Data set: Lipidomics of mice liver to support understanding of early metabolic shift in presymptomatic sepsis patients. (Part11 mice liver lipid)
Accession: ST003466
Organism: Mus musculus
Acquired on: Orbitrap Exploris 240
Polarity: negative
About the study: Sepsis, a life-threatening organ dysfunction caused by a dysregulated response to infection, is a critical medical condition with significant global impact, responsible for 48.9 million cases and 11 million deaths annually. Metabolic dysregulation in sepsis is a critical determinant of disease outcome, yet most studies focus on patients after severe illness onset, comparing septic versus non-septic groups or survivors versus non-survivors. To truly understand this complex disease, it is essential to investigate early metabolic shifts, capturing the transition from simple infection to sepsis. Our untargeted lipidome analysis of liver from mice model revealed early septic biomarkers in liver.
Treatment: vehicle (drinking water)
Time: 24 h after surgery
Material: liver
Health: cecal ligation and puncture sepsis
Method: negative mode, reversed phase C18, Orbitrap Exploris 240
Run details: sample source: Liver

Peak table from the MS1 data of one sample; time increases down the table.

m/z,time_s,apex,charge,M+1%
790.516,364,2.3e5,1,33
828.561,364,2.2e5,-,-
936.519,364,1.9e5,-,-
1090.479,364,1.4e5,-,-
1084.459,364,1.2e5,-,-
934.521,364,1.2e5,-,-
867.550,364,1.1e5,-,-
239.903,364,1.0e5,-,-
1128.448,364,8.8e4,-,-
1027.114,365,2.4e5,1,72
1006.095,365,1.7e5,-,-
900.575,365,1.6e5,-,-
683.172,365,1.4e5,-,-
866.070,365,1.0e5,-,-
970.486,365,8.8e4,-,-
203.087,365,4.5e5,-,-
201.071,365,2.5e5,-,-
1026.114,365,2.2e5,-,-
998.489,365,1.9e5,-,-
990.106,365,1.8e5,-,-
1002.091,365,1.8e5,-,-
1103.141,365,1.3e5,-,-
852.511,365,1.1e5,-,-
507.121,365,9.6e4,-,-
227.492,365,9.5e4,-,-
930.501,366,3.2e5,-,-
1003.092,366,2.1e5,1,95
987.537,366,1.8e5,-,-
954.175,366,1.8e5,-,-
1001.158,366,1.6e5,-,-
920.482,366,9.9e4,-,-
921.181,367,5.0e5,1,61
862.559,367,3.0e5,1,59
1005.092,367,2.4e5,-,-
203.074,367,2.2e5,-,-
963.191,367,1.6e5,1,70
1007.094,367,1.5e5,-,-
820.512,367,1.4e5,1,73
804.479,367,1.3e5,-,-
866.450,367,1.0e5,-,-
